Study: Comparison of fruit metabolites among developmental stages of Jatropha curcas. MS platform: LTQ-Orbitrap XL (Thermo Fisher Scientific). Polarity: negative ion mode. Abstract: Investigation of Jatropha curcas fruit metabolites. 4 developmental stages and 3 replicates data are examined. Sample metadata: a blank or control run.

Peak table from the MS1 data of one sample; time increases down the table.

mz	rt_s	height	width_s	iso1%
520.215	2456	3.6e4	19	-
577.269	2458	5.8e4	27	-
577.244	2459	5.1e4	18	-
715.517	2459	3.7e4	16	-
327.834	2459	3.2e4	18	-
577.365	2461	4.9e4	18	-
577.393	2461	3.9e4	16	-
758.382	2463	4.9e4	28	-
577.283	2463	4.7e4	14	-
321.173	2463	4.3e4	44	-
130.992	2463	4.3e4	129	-
577.329	2463	4.1e4	32	-
480.968	2465	5.1e4	30	-
600.340	2466	6.3e4	37	-
351.101	2466	4.7e4	120	-
794.474	2466	3.2e4	11	-
678.551	2466	2.8e4	19	-
401.093	2470	3.9e4	18	-
408.263	2470	3.2e4	27	-
1137.655	2470	3.0e4	19	-
396.103	2470	2.9e4	12	-
455.277	2472	6.7e4	16	-
788.440	2472	4.2e4	14	-
304.099	2472	3.7e4	50	-
483.272	2472	3.3e4	9	-
577.193	2474	5.2e4	11	-
577.175	2474	3.4e4	16	-
1127.480	2474	3.2e4	28	-
331.230	2475	6.7e4	46	-
409.261	2475	4.5e4	92	-
230.986	2475	3.8e4	44	-
715.221	2475	2.9e4	30	-
577.141	2477	5.7e4	27	-
710.386	2477	3.2e4	11	-
576.979	2477	3.0e4	11	116
829.317	2482	5.1e4	23	-
577.368	2482	3.7e4	12	-
577.198	2484	6.7e4	23	-
577.087	2484	5.0e4	48	-
271.227	2484	4.5e4	83	-
577.160	2484	3.8e4	19	-
577.258	2484	3.8e4	12	-
577.357	2486	4.6e4	21	-
794.476	2486	4.3e4	7	-
383.256	2486	3.5e4	23	-
387.275	2486	3.0e4	16	-
1032.574	2488	4.2e4	25	-
1095.474	2488	3.8e4	51	-
703.248	2488	3.4e4	25	-
460.913	2488	3.4e4	9	-
709.479	2489	5.5e4	69	-
651.127	2489	5.4e4	246	-
288.946	2491	5.7e4	19	-
836.357	2491	4.5e4	30	-
407.250	2491	4.5e4	106	-
1041.632	2491	3.9e4	35	-
462.909	2491	3.8e4	37	-
220.966	2493	4.4e4	25	-
446.242	2493	3.6e4	19	-
759.311	2495	4.1e4	7	-
188.707	2497	5.4e4	803	-
689.584	2497	3.8e4	32	-
577.067	2498	5.4e4	21	-
804.504	2498	4.4e4	72	-
313.238	2498	4.2e4	72	-
943.312	2500	3.8e4	42	-
577.045	2502	4.6e4	19	-
471.263	2502	4.5e4	41	-
197.908	2502	3.7e4	58	-
180.989	2502	2.8e4	18	-
407.253	2504	5.4e4	19	-
577.110	2504	5.1e4	30	-
467.249	2504	4.1e4	64	-
577.246	2505	6.2e4	35	-
751.538	2505	4.8e4	11	-
389.235	2505	4.8e4	76	-
1324.649	2505	3.9e4	32	-
791.633	2505	3.2e4	9	-
495.345	2507	3.6e4	58	-
513.301	2507	3.4e4	18	-
440.286	2507	3.0e4	11	-
829.319	2509	4.2e4	25	-
433.235	2509	4.0e4	16	-
968.438	2509	3.2e4	51	-
577.302	2511	5.1e4	25	-
349.098	2511	4.6e4	30	-
277.144	2512	5.9e4	62	-
577.129	2512	5.0e4	23	-
460.912	2512	4.8e4	11	-
577.188	2512	4.6e4	48	-
693.379	2514	4.7e4	53	-
577.146	2514	4.3e4	11	-
523.330	2514	3.8e4	14	-
626.275	2516	5.2e4	92	-
759.373	2516	3.6e4	18	-
762.599	2518	5.6e4	28	-
521.257	2518	4.6e4	99	-
144.992	2518	3.9e4	16	-
1042.616	2518	3.9e4	12	-
577.377	2518	3.7e4	12	-
